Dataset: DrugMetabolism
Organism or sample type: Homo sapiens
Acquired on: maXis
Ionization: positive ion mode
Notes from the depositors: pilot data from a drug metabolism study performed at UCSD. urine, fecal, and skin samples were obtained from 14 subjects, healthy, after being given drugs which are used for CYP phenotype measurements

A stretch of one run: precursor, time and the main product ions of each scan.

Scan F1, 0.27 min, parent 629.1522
204.0244=0.02
315.0803=0.15
337.0613=1.00
338.0646=0.14
629.1539=0.08

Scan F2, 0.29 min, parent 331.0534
96.9207=0.02
126.0251=0.02
147.0250=0.02
149.9944=0.02
154.0263=0.03
164.0016=0.02
169.0653=0.01
170.9428=0.02
179.0475=0.02
181.0665=0.02
183.0394=0.02
195.0406=0.03
200.0211=0.02
207.0461=0.06
216.0210=0.02
219.0273=0.03
223.0472=0.01
225.0504=0.09
227.0192=0.01
232.0327=0.01
232.0695=0.02
235.0962=0.02
243.0452=0.01
243.0685=0.07
251.0305=0.02
261.0366=0.02
261.0779=0.03
269.0397=0.04
285.2885=0.02
287.0506=0.12
289.0374=0.01
305.0699=0.10
306.0699=0.07
328.0876=0.01
329.1603=0.01
331.0550=1.00

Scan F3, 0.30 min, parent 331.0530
118.0215=0.02
123.0904=0.01
124.0058=0.02
130.0490=0.02
153.0681=0.02
161.0430=0.02
165.0380=0.04
182.0143=0.04
195.0452=0.02
199.0375=0.02
199.0745=0.04
207.0450=0.05
213.0536=0.02
215.0768=0.02
216.1181=0.01
217.0900=0.02
225.0071=0.02
225.0722=0.02
226.0553=0.03
229.0413=0.02
229.0610=0.02
241.0429=0.03
243.0643=0.08
247.0635=0.04
261.0422=0.03
262.0740=0.02
263.0466=0.02
269.0116=0.03
269.0474=0.08
287.0562=0.12
291.0361=0.02
294.8059=0.02
305.0635=0.17
306.0765=0.02
311.0119=0.02
331.0523=1.00

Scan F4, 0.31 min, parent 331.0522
120.0157=0.02
125.1083=0.05
128.0043=0.05
143.0835=0.02
155.0317=0.02
165.0070=0.02
169.0349=0.03
173.0664=0.02
181.0670=0.03
182.0543=0.03
183.0468=0.02
185.0264=0.02
195.0423=0.02
199.0706=0.04
201.0544=0.02
207.0482=0.04
215.0688=0.02
223.0395=0.03
225.0563=0.11
226.0582=0.03
227.0687=0.03
231.0635=0.04
232.2494=0.02
243.0690=0.06
245.0432=0.02
251.0342=0.03
261.0777=0.07
269.0441=0.07
287.0551=0.20
289.0255=0.04
305.0675=0.10
306.0770=0.03
331.0544=1.00

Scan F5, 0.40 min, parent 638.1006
160.0633=0.37
285.0199=0.08
293.0643=0.09
293.0976=1.00
294.1037=0.15
294.1582=0.08
315.0801=0.24
347.0181=0.06
349.0223=0.10
350.0115=0.08
381.0186=0.07
402.9892=0.07
534.7677=0.05
617.0315=0.08

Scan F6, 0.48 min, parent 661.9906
149.0180=0.11
203.0523=0.15
223.0413=0.06
229.9223=0.09
293.0910=0.13
299.0234=0.15
315.0816=1.00
316.0246=0.11
355.9823=0.06
375.0083=0.06
419.9882=0.09
440.1241=0.07
479.0057=0.07
508.0041=0.10
528.0447=0.17
539.9998=0.06
541.0100=0.06
542.9261=0.05
566.4941=0.11
569.9465=0.10
622.0386=0.31
623.9785=0.07
631.9547=0.10
659.9783=0.26

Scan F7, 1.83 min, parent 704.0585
80.9483=0.12
86.0961=0.05
179.0548=0.06
285.0122=0.04
317.2085=0.03
344.8755=0.04
360.9749=0.03
429.1421=0.05
543.9689=0.04
594.8020=0.03
602.0143=0.06
623.7745=0.05
634.9354=0.03
642.5204=0.04
643.8669=0.04
644.0151=1.00
644.1041=0.04
645.0077=0.21
661.7972=0.03

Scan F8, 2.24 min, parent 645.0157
84.0806=0.18
90.9753=0.18
238.8873=0.13
264.9043=0.08
302.8958=0.11
324.8356=0.17
330.9514=0.21
334.8749=0.16
339.8964=0.16
375.0481=0.27
421.8731=0.12
428.2213=0.13
468.9487=0.11
476.2779=0.16
523.9149=0.15
539.9866=0.13
540.9459=0.11
582.9696=0.11
607.0828=0.11
622.0356=0.17
624.2542=0.08
645.0129=1.00

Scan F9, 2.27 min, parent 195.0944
135.0452=0.61
138.0670=1.00

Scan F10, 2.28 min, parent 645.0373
83.0208=0.75
161.0201=0.32
229.9681=0.36
265.1078=0.44
318.1410=0.80
356.9887=0.41
464.8412=0.46
491.7376=0.47
494.8024=0.56
515.0049=0.88
540.7275=0.36
560.8132=0.56
618.9735=0.66
645.0291=1.00

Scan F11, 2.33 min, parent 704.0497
134.9815=0.03
226.9473=0.09
365.9619=0.07
380.3513=0.06
384.2413=0.03
403.9197=0.05
414.9292=0.05
485.8721=0.07
498.9850=0.06
504.9321=0.06
536.9652=0.03
574.8023=0.04
586.7087=0.05
600.8297=0.04
644.0062=1.00
644.9588=0.10
645.0086=0.15
646.9750=0.05
658.6928=0.04

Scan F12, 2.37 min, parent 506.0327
115.0854=0.14
130.0628=0.12
159.0958=0.23
165.0746=0.13
170.0615=0.13
175.0665=0.12
225.1617=0.14
226.1537=0.13
251.1474=0.12
252.1719=0.11
253.1086=0.17
256.1414=0.11
270.1812=0.12
288.2042=0.33
314.6905=0.12
334.1258=0.17
339.0633=0.12
362.2451=0.16
401.2872=0.11
414.7428=0.16
429.7687=0.18
430.7503=0.14
443.2389=0.15
445.9247=0.13
459.2466=0.14
470.2445=0.12
473.2964=0.12
484.7726=0.13
488.2793=0.21
488.3140=0.16
489.3265=0.14
496.9408=0.18
501.7583=0.15
506.0367=1.00

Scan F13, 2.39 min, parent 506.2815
80.9458=0.15
86.0975=0.10
102.0571=0.09
129.1019=0.12
137.1064=0.08
147.0759=0.12
159.0927=0.17
166.0622=0.07
170.0931=0.08
175.0691=0.10
179.1560=0.08
198.1272=0.09
199.1747=0.07
201.1502=0.07
216.1324=0.15
221.1409=0.06
239.1081=0.15
246.1056=0.07
288.2088=0.14
311.2068=0.07
316.1674=0.06
334.1780=0.10
358.8624=0.09
365.7243=0.07
390.9846=0.12
399.2598=0.08
401.2893=0.08
418.9280=0.06
457.9144=0.06
459.2402=0.11
462.8957=0.06
481.2589=0.12
482.9238=0.08
488.3221=0.22
506.2855=1.00

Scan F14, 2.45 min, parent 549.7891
110.0714=0.30
130.0953=0.05
159.0941=0.15
167.0801=0.04
175.1175=0.11
191.0888=0.07
199.1836=0.06
212.8908=0.06
225.0839=0.05
270.1154=0.05
296.1501=0.14
299.1080=0.06
306.1217=0.07
314.1322=0.04
324.1406=0.12
341.1229=0.05
345.0099=0.05
359.1852=0.06
398.8295=0.04
409.2303=0.06
452.2326=0.05
458.0579=0.05
462.7403=0.05
469.0206=0.05
471.2228=0.06
474.9929=0.07
483.9315=0.04
525.1970=0.06
525.3079=0.05
527.2081=0.05
540.7802=0.07
541.7698=0.05
546.0678=0.06
546.4770=0.05
548.1132=0.06
549.7873=1.00

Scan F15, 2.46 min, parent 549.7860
111.0756=0.04
138.0686=0.05
164.9167=0.06
246.1108=0.05
251.0039=0.04
271.0287=0.03
271.1808=0.03
276.9715=0.05
308.9844=0.05
314.9891=0.08
324.1451=0.11
345.0209=0.03
346.9275=0.05
366.2222=0.03
366.8323=0.03
368.1060=0.05
375.9767=0.06
376.9809=0.06
400.9194=0.04
403.1291=0.03
403.2888=0.05
430.9952=0.04
456.2326=0.03
466.1064=0.05
471.2931=0.03
472.7571=0.06
472.9656=0.04
476.2567=0.05
482.2538=0.06
489.3044=0.03
496.9312=0.05
505.2418=0.04
514.9211=0.03
520.9152=0.05
541.2834=0.04
549.7869=1.00

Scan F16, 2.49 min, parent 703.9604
167.0319=0.09
215.0590=0.13
272.1309=0.09
274.0926=0.15
295.1584=0.11
311.1171=0.07
328.9515=0.07
330.0482=0.07
339.2088=0.04
353.2188=0.07
384.2260=0.07
401.0911=0.06
412.2156=0.06
417.9950=0.07
432.8935=0.06
507.2694=0.07
510.8253=0.14
522.9604=0.09
530.8049=0.05
588.2560=0.05
607.6594=0.11
626.9908=0.09
644.0074=1.00
645.0056=0.21
648.7122=0.05
649.9230=0.09
684.7028=0.07
685.0453=0.06
698.0374=0.09

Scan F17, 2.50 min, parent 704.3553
83.0207=0.13
204.0917=0.13
256.0812=0.07
274.0942=0.09
302.0200=0.08
414.8617=0.04
420.2328=0.08
425.7112=0.08
448.2110=0.07
458.8659=0.04
472.1553=0.07
476.1443=0.07
497.3207=0.06
536.7772=0.05
574.8588=0.05
580.8734=0.04
581.0176=0.05
584.2305=0.04
614.0130=0.03
614.7689=0.05
617.8792=0.07
621.3424=0.06
644.0076=1.00
645.0065=0.28
661.6396=0.04
661.7400=0.05
666.1231=0.07

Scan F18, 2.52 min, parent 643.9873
82.9438=0.87
167.0049=0.81
250.9978=0.65
256.1195=0.65
292.9229=0.78
351.1290=0.81
401.9635=0.76
429.0686=0.68
460.7936=1.00
490.9390=0.81
521.0402=0.95
530.8640=0.51
541.9481=0.78
547.9668=0.92
564.9383=0.43
571.3292=0.51
602.0264=0.70
617.0283=0.78
630.2628=0.49

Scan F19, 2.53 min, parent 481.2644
86.0981=0.11
132.9902=0.04
197.0121=0.05
215.0627=0.03
280.9054=0.04
348.7952=0.04
411.3012=0.04
450.9583=0.05
481.2624=1.00

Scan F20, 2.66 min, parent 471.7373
80.9476=0.12
86.0962=0.77
132.1036=1.00
133.1071=0.11
140.0624=0.13
164.0711=0.10
186.9661=0.17
201.1244=0.24
216.0838=0.09
238.0492=0.22
245.1862=0.09
247.1910=0.12
278.0196=0.13
296.1572=0.42
299.1130=0.10
324.1407=0.16
339.1105=0.15
348.1362=0.10
349.1546=0.15
357.1410=0.24
392.1939=0.16
397.6825=0.18
406.1902=0.14
406.9232=0.11
407.1944=0.12
409.0817=0.13
429.1096=0.13
433.0298=0.13
452.3009=0.19
453.1862=0.22
455.0761=0.20
461.7915=0.10

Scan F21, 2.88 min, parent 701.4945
84.9078=0.07
144.0814=0.08
176.0405=0.08
214.9349=0.04
288.0733=0.07
352.9201=0.07
430.9625=0.04
471.7831=0.04
475.8776=0.04
508.8470=0.04
533.7566=0.05
536.6877=0.05
537.7388=0.07
544.8231=0.06
545.0087=0.03
551.3599=0.04
552.9606=0.08
555.0017=0.10
568.7250=0.05
593.8497=0.07
644.0151=1.00
644.7565=0.03
644.9436=0.05
645.0277=0.08
652.8135=0.05
652.9261=0.05
656.9055=0.03
701.4949=0.35

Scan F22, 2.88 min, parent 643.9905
202.9535=0.58
216.1024=0.42
225.0493=0.51
230.9022=0.36
254.8647=0.40
276.9439=0.55
324.8847=0.58
385.1180=0.38
394.9144=0.67
398.9913=1.00
404.8416=0.45
414.2808=0.40
416.8492=0.36
430.3157=0.62
430.7940=0.45
441.1875=0.51
452.9106=0.49
490.3886=0.53
500.9735=0.36
530.9410=0.44
547.0675=0.45
585.0621=0.31
640.0815=0.75
641.0035=0.60
641.3652=0.38

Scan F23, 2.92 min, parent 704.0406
298.9111=0.08
312.9109=0.07
360.9017=0.09
390.2235=0.09
394.8297=0.05
399.0048=0.07
400.8951=0.07
465.2843=0.07
481.2027=0.10
518.8688=0.05
526.7372=0.07
527.7492=0.07
619.1736=0.07
625.7488=0.06
630.0292=0.07
643.9058=0.09
644.0079=1.00
644.9457=0.06
645.0176=0.29
647.0016=0.08
677.9340=0.14
700.3786=0.05

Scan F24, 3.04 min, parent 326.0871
122.0823=0.10
148.9546=0.08
186.9493=0.07
209.0601=0.11
224.2668=0.11
249.0761=0.05
258.0501=0.06
267.9211=0.08
268.2780=0.08
281.0039=0.10
284.0464=0.13
287.0513=0.09
290.1015=0.14
292.1042=0.08
306.0814=0.05
316.0334=0.07
324.2232=0.06
326.0831=1.00

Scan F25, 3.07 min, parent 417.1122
156.0082=0.09
174.0242=0.07
187.0014=0.11
228.0348=0.59
229.0296=0.07
246.0436=0.78
247.0468=0.09
248.0474=0.09
263.7600=0.05
264.0522=0.42
292.0166=0.08
328.9995=0.08
356.0197=0.07
357.9815=0.07
377.0018=0.06
415.2436=0.06
417.1121=1.00

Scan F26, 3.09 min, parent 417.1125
84.0074=0.05
181.0837=0.05
182.0182=0.09
228.0352=0.89
246.0437=1.00
247.0445=0.16
248.0476=0.06
251.0163=0.12
264.0564=0.51
265.0226=0.10
266.0508=0.12
280.0431=0.09
296.2598=0.11
297.1225=0.07
299.0185=0.05
303.9875=0.06
332.0976=0.07
371.0163=0.09
373.9685=0.07
375.9789=0.10
380.0834=0.09
380.2435=0.05
381.0830=0.06
400.8730=0.11
401.0425=0.07
415.1350=0.09
417.1115=0.95

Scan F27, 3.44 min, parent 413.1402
142.9390=1.00
149.1354=0.06
159.1161=0.07
195.0515=0.10
297.2644=0.10
321.2596=0.05
323.2803=0.06
339.2733=0.06
388.2048=0.07
411.3009=0.05

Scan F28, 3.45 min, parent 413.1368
142.9164=0.05
142.9411=1.00
144.9087=0.05
155.0574=0.08
201.1624=0.07
202.1673=0.06
202.9744=0.12
239.9389=0.07
299.1411=0.04
319.0160=0.09
325.1903=0.07
346.0380=0.11
350.9593=0.08
355.9202=0.08
377.9358=0.08
393.1985=0.07
393.9225=0.07
411.2937=0.08

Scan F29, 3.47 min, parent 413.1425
95.0858=0.06
122.1041=0.08
142.9383=1.00
144.9637=0.07
147.1180=0.06
210.8540=0.05
215.1825=0.04
234.9643=0.08
267.1335=0.08
293.1492=0.05
332.9296=0.05
348.0471=0.05
350.9688=0.11
362.0571=0.07
389.2825=0.05
411.0754=0.07
411.3044=0.09
413.1459=0.13

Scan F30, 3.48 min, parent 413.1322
142.9389=1.00
157.1063=0.11
160.9531=0.05
176.0621=0.11
189.0149=0.06
214.1658=0.09
250.1443=0.08
282.8596=0.06
298.9265=0.09
312.9371=0.08
321.2079=0.08
324.2324=0.06
332.8293=0.07
357.4037=0.10
383.0824=0.07

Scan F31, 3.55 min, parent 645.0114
257.9431=0.51
269.1258=0.29
271.2156=0.50
277.1705=0.71
284.9282=0.53
299.1679=0.56
310.9225=0.63
349.0197=0.53
407.1614=0.37
413.3006=0.32
422.9785=0.53
457.7511=0.28
466.2043=0.51
479.2004=0.34
480.9000=0.32
483.8184=0.32
490.7016=0.40
497.8789=0.44
510.2432=0.38
516.9717=0.38
517.0090=0.46
519.9553=1.00
522.8774=0.44
537.8359=0.56
546.7153=0.38
549.7744=0.29
557.3975=0.56
568.0831=0.40
601.0950=0.49
607.9976=0.25
621.8651=0.24
624.2134=0.43
628.8834=0.35
631.7139=0.29

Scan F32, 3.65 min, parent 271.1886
88.0752=0.05
106.0826=0.04
135.0025=0.03
254.2359=0.05
255.1581=0.04
256.2652=0.09
271.1869=1.00

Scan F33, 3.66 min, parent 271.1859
82.9457=0.10
131.0904=0.12
193.0847=0.07
222.9922=0.11
230.2493=0.08
250.9232=0.07
255.1595=0.19
256.2650=0.54
271.1853=1.00

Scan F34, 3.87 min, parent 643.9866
281.9163=0.44
317.2560=0.58
343.0566=0.50
344.0001=0.70
358.8535=0.74
363.0646=0.52
383.2659=0.42
398.8565=0.58
437.0291=0.48
446.8331=0.60
451.3607=0.52
469.2136=0.52
485.0079=0.32
499.9850=0.52
513.7000=0.34
526.9941=0.52
531.8716=0.40
532.8987=0.84
533.8290=0.82
535.6703=0.66
536.5226=0.32
556.3885=0.32
563.7216=0.42
571.7758=1.00
573.1603=0.38
578.7426=0.70
582.7282=0.56
593.8022=0.94
596.3264=0.76

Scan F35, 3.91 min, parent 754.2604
127.0497=0.10
131.0666=0.09
194.0942=0.09
213.1082=0.08
242.8421=0.09
255.1474=0.08
286.1458=0.08
299.1376=1.00
300.1404=0.35
317.0657=0.07
317.0960=0.06
329.0962=0.06
344.8324=0.06
348.1246=0.08
366.0794=0.08
409.0721=0.07
429.0250=0.09
438.1052=0.07
449.4203=0.07
450.1107=0.28
469.1270=0.07
525.2123=0.06
566.6824=0.07
584.2061=0.06
584.2630=0.62
585.2601=0.16
587.2656=0.07
604.8275=0.09
610.6568=0.08
613.8290=0.06
625.0118=0.09
662.3690=0.10
674.9728=0.06
728.7459=0.06
736.2166=0.13
737.2619=0.11

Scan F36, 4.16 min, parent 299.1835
130.9436=0.07
158.8836=0.07
158.9665=0.11
215.9233=0.07
233.8908=0.11
235.8824=0.11
245.1454=0.07
251.9144=0.11
251.9437=0.20
256.8153=0.07
260.8960=0.08
281.2437=0.09
299.1833=1.00

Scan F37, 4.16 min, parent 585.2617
211.0633=0.08
299.1383=1.00
299.8109=0.07
300.1436=0.18
302.2507=0.08
304.8249=0.11
313.7791=0.11
331.1044=0.07
356.8411=0.07
362.8077=0.07
366.7691=0.05
403.8008=0.07
437.7456=0.09
443.2124=0.07
467.2338=0.12
500.8032=0.07
512.2191=0.10
514.7812=0.07
515.1784=0.06
539.0656=0.06
566.6461=0.05
568.6868=0.09
583.2450=0.09

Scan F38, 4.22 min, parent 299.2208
160.9265=0.07
162.1021=0.09
200.8594=0.09
208.9111=0.04
212.8721=0.08
219.9778=0.07
235.8789=0.05
253.9039=0.09
266.0155=0.10
266.9485=0.05
282.2736=0.04
299.2218=1.00

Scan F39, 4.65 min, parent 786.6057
124.9979=0.07
166.0698=0.12
184.0740=1.00
185.0655=0.12
219.9489=0.10
265.1112=0.06
389.7285=0.05
433.6674=0.10
434.4265=0.06
468.1295=0.06
547.1199=0.06
557.1595=0.06
573.7081=0.11
577.9783=0.05
635.2274=0.06
644.8091=0.11
645.8397=0.06
646.6124=0.13
656.2920=0.08
668.2058=0.10
681.5167=0.10
684.5948=0.08
694.5963=0.11
703.1256=0.07
703.3105=0.08
721.7395=0.10
741.8467=0.06
743.9718=0.06
745.0872=0.08
747.4149=0.07
784.5089=0.06
785.0796=0.13
786.6094=0.65

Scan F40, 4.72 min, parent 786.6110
80.9338=0.06
124.9993=0.03
184.0742=1.00
185.0760=0.20
343.2316=0.06
367.1429=0.08
368.2612=0.03
374.2682=0.04
389.2563=0.06
411.1303=0.04
532.5677=0.04
548.7934=0.05
549.6079=0.05
569.3919=0.04
573.5010=0.04
579.9348=0.04
581.1375=0.04
582.9543=0.04
595.7829=0.04
608.6097=0.03
633.9257=0.05
651.9484=0.03
661.7112=0.05
662.6000=0.04
664.7845=0.04
696.5427=0.06
700.9026=0.03
710.6334=0.06
710.9443=0.03
713.0038=0.04
718.6193=0.04
719.3420=0.04
773.9323=0.04
784.3536=0.03
784.5939=0.11
786.6038=0.46
